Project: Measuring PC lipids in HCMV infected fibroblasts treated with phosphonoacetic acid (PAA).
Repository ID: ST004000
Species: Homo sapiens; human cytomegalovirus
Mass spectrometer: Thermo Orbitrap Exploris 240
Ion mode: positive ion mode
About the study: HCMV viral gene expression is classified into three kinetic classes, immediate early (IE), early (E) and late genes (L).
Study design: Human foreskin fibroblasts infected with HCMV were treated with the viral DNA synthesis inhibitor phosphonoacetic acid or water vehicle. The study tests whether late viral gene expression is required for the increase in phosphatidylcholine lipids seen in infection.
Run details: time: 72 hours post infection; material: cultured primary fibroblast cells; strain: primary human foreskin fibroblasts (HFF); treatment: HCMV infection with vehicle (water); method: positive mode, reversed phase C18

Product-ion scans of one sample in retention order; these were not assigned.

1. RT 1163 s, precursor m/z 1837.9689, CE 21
231.7880 (91), 296.8712 (91), 530.4822 (86), 531.1721 (86), 845.7209 (90), 951.2399 (100), 1153.9086 (89), 1185.1418 (90)

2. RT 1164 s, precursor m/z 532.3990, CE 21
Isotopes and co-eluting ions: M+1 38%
58.5990 (33), 59.0475 (35), 64.1380 (38), 66.5569 (35), 107.2490 (35), 115.5337 (35), 119.4277 (40), 142.1227 (100), 324.6924 (34), 356.4677 (38)

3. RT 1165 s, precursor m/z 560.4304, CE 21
67.9781 (37), 73.9167 (31), 74.9191 (34), 102.1277 (46), 117.1320 (38), 158.9637 (54), 170.1540 (100), 518.4500 (37)

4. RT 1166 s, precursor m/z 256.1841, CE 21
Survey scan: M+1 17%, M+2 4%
125.1071 (1), 194.0092 (4), 256.1840 (100)

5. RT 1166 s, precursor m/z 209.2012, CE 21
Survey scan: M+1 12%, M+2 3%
149.0233 (4), 167.0340 (1), 209.2010 (100)

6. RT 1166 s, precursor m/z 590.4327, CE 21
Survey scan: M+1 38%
102.1278 (100), 120.8499 (15), 164.9388 (15), 210.0252 (16), 366.4442 (16), 590.4329 (36)

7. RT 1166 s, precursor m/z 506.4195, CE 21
102.1277 (97), 116.1069 (100), 173.8753 (97), 198.8783 (72), 218.1021 (68), 242.2824 (79), 300.8257 (80), 323.1302 (92), 462.0701 (72)

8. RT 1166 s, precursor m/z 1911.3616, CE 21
167.3404 (80), 203.4690 (78), 286.8074 (75), 309.6472 (73), 571.9858 (84), 708.7453 (73), 909.4098 (87), 1186.2587 (88), 1215.7821 (100), 1715.7732 (82)

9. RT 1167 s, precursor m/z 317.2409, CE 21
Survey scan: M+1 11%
93.9516 (7), 102.1277 (100), 132.1248 (8), 166.9137 (7), 218.9246 (7), 221.8992 (7), 231.8437 (8)

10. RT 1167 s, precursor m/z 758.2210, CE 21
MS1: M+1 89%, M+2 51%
149.0451 (7), 281.0509 (21), 299.0621 (32), 341.0194 (11), 355.0703 (14), 359.0290 (13), 415.0352 (16), 429.0889 (16), 503.1072 (15), 758.2224 (100)

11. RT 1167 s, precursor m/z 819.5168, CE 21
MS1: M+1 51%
91.9949 (49), 156.1749 (100), 201.1253 (58), 340.9963 (48), 349.2984 (53), 361.7537 (52), 462.5298 (51)

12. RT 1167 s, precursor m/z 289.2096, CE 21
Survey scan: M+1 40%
62.2265 (10), 86.4067 (11), 88.1121 (100), 94.6943 (9), 112.6348 (11), 133.1359 (9), 192.3892 (9), 193.2539 (8), 202.0655 (16)

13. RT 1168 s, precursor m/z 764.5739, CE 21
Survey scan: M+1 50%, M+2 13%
102.1277 (100), 764.5739 (37)

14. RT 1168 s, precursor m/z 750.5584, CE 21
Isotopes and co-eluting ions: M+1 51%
88.1120 (100), 750.5582 (60)

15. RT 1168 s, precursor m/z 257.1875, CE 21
62.9248 (1), 195.0126 (3), 196.0056 (1), 257.1875 (100)

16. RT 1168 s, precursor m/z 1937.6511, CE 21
208.8428 (89), 223.3541 (83), 233.3646 (93), 391.4740 (93), 409.8153 (84), 411.0875 (84), 1003.9513 (94), 1058.2987 (100), 1089.3221 (90), 1796.4222 (94)

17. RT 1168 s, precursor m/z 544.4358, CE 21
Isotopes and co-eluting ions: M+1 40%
82.1047 (64), 102.1277 (73), 158.9644 (77), 227.0830 (100), 325.0117 (53), 343.7535 (53), 378.0692 (57), 515.6671 (61)

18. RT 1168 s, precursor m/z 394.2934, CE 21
63.9374 (28), 75.9823 (31), 149.0233 (29), 162.1057 (41), 209.1168 (100), 214.1667 (35), 221.8197 (27), 281.3521 (34), 303.0636 (30), 368.3221 (30)

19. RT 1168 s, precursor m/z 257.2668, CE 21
95.9641 (1), 179.2181 (1), 188.2008 (1), 194.0096 (1), 195.0120 (3), 196.0048 (2), 215.0755 (1), 225.0559 (1), 257.2668 (100)

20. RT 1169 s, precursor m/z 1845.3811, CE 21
153.0515 (20), 154.6378 (26), 203.0854 (100), 246.0980 (25), 638.6567 (21), 719.3856 (24), 939.7241 (22), 1180.0549 (20), 1341.1223 (23), 1390.2732 (22)

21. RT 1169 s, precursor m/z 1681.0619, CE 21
166.0958 (81), 189.3887 (82), 284.3335 (100), 394.8155 (93), 421.9378 (87), 498.2636 (78), 577.3311 (100), 669.2351 (84), 760.7447 (95)

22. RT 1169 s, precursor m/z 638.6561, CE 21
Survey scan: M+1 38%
102.1276 (100), 165.9021 (13), 255.1234 (15), 373.4082 (13), 388.4776 (12), 553.2737 (15), 624.7897 (17)

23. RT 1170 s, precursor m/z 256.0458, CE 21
88.0757 (10), 125.1073 (11), 194.0092 (57), 256.0459 (100)

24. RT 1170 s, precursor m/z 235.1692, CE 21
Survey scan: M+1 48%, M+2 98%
57.0698 (1), 101.9906 (1), 102.0019 (1), 112.0892 (1), 130.9749 (1), 132.9952 (2), 179.1070 (1), 197.7851 (1), 235.1690 (100)

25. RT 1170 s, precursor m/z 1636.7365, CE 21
154.7802 (89), 170.3315 (82), 214.8845 (92), 244.8913 (100), 362.1982 (94), 462.2316 (88), 498.7394 (85), 530.5911 (81), 631.2667 (80), 1308.9062 (94)

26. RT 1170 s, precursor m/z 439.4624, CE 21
50.7791 (79), 66.5889 (87), 79.1587 (89), 79.9047 (88), 89.1968 (89), 90.5839 (89), 105.3026 (78), 132.5579 (100), 194.8411 (78), 419.1707 (94)

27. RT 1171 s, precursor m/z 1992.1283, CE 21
164.0862 (69), 228.2760 (65), 412.9413 (65), 606.2067 (68), 709.6102 (67), 736.9394 (69), 867.0728 (78), 904.1208 (65), 1585.7621 (100), 1676.3099 (70)

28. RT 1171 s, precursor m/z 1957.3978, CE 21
185.8312 (88), 204.9821 (93), 215.2814 (93), 248.3041 (98), 266.9539 (91), 397.0182 (91), 949.2850 (100)

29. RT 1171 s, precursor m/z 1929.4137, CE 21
209.8896 (76), 308.5808 (78), 326.7495 (77), 372.9688 (86), 782.9175 (92), 784.3684 (88), 1009.6376 (100), 1051.0548 (88), 1768.8658 (93)

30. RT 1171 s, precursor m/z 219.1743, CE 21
67.0796 (2), 219.1743 (100)

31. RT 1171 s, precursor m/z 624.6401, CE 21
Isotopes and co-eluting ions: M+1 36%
88.1121 (100), 114.0508 (13), 151.9697 (12), 166.0049 (13), 288.9338 (14), 307.8406 (14), 390.6740 (15), 464.0004 (14), 513.2565 (39), 569.3140 (14)

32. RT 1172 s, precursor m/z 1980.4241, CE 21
170.0780 (75), 195.9461 (68), 198.1900 (69), 286.3318 (69), 348.3139 (68), 578.8596 (71), 590.5756 (72), 635.0839 (71), 880.6607 (84), 1337.7156 (100)

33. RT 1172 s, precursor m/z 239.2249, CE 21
102.1277 (100), 133.0854 (7)

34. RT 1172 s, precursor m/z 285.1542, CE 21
55.0263 (9), 55.9696 (8), 116.9662 (39), 159.0130 (48), 195.9062 (8), 199.0449 (13), 201.0594 (43), 241.0914 (26), 243.1068 (73), 285.1536 (100)

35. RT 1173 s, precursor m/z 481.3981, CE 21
247.8318 (4), 283.1741 (21), 318.7927 (23), 319.8006 (8), 336.8025 (7), 363.7898 (100), 381.8000 (31), 422.8396 (65), 423.8468 (7)

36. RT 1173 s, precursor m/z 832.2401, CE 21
187.7761 (8), 221.0848 (21), 239.0946 (10), 242.2566 (8), 281.0517 (25), 299.0614 (17), 355.0702 (53), 625.1414 (8), 647.7831 (8), 832.2390 (100)

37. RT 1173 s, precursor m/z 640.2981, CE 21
102.1276 (100), 122.8785 (12), 129.1466 (13), 147.0955 (15), 171.9916 (12), 206.0084 (13), 371.0320 (12), 409.0655 (12), 430.3334 (12), 480.2944 (12)

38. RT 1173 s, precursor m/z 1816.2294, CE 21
185.2562 (85), 251.4991 (84), 253.3816 (75), 328.8396 (85), 334.1632 (80), 499.6624 (82), 681.4339 (100), 756.2736 (88), 834.8992 (97), 841.4857 (81)

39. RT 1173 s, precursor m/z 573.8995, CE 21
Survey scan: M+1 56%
68.8939 (98), 88.8694 (87), 108.1474 (93), 134.0438 (100), 297.8474 (90), 362.3771 (91), 494.6595 (96)

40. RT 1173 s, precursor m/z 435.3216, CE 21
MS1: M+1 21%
114.1287 (23), 150.1305 (23), 203.1586 (25), 224.8165 (27), 235.2968 (23), 435.3242 (100)

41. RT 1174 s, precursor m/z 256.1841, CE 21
125.1074 (1), 194.0092 (4), 256.1840 (100)

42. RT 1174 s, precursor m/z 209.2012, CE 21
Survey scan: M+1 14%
149.0233 (4), 209.2011 (100)

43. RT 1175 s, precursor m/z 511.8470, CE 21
112.9944 (77), 165.0865 (76), 188.7817 (78), 212.0051 (70), 325.8907 (75), 327.2021 (100)

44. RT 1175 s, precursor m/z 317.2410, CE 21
102.1277 (100), 114.8628 (9), 208.0416 (7), 258.7818 (8)

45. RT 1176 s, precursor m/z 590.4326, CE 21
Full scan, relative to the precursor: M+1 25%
62.9923 (13), 95.9659 (12), 102.1276 (100), 310.3130 (13), 330.6935 (12), 330.8449 (21), 404.9695 (14), 417.2887 (15), 551.9522 (16), 590.4247 (16)

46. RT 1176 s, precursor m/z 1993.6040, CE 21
156.3705 (51), 663.2167 (57), 762.3469 (65), 1464.9202 (56), 1552.7981 (66), 1776.6547 (59), 1846.2195 (100)

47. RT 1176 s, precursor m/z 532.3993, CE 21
75.0445 (23), 81.0531 (20), 142.1226 (100), 239.2171 (26), 315.3008 (23), 423.3246 (23), 462.8528 (23), 466.8122 (28)

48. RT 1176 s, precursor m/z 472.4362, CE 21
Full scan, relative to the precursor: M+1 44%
102.1278 (100), 183.0704 (36), 187.1123 (31), 243.2519 (33), 464.5190 (35)

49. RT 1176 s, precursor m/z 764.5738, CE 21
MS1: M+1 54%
102.1277 (100), 764.5739 (35)

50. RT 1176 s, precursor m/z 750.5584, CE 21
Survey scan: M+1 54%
88.1120 (100), 750.5583 (54)

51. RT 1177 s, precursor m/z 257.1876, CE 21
50.0176 (1), 78.8748 (1), 99.9400 (1), 141.9887 (1), 195.0127 (3), 257.1875 (100)

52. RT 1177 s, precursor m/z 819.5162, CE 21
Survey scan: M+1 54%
141.9355 (37), 156.1748 (100), 644.6250 (42)

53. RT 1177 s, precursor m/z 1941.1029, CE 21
283.4835 (79), 288.4435 (81), 334.4059 (89), 425.7589 (88), 498.5051 (87), 501.5517 (75), 514.5013 (96), 545.0955 (99), 624.7426 (94), 1828.2528 (100)

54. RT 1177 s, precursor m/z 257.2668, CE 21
88.0759 (1), 195.0127 (2), 196.0049 (1), 257.2668 (100)

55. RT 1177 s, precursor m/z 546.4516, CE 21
82.9448 (33), 156.1387 (100), 247.7552 (32), 337.7158 (38), 504.0569 (33)

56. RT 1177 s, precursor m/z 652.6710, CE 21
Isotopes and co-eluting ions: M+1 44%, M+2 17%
88.1121 (100), 180.0493 (7), 195.9399 (6), 565.5685 (8), 652.6727 (29)

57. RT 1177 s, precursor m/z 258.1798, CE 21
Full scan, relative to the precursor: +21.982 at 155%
50.0223 (3), 66.9835 (3), 83.8774 (3), 196.0043 (8), 258.1788 (100)

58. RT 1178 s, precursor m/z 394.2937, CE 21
60.0807 (37), 151.0278 (39), 209.1173 (100), 394.2995 (44)

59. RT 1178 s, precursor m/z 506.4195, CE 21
102.1276 (90), 116.1066 (100), 117.0597 (75), 185.1593 (78), 232.2936 (95), 311.3094 (79)

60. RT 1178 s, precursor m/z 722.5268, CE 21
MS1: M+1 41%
158.9643 (3), 317.8201 (3), 449.8895 (3), 495.2642 (10), 496.2746 (3), 551.3269 (24), 600.5668 (3), 607.3895 (26), 663.4534 (26), 722.5267 (100)
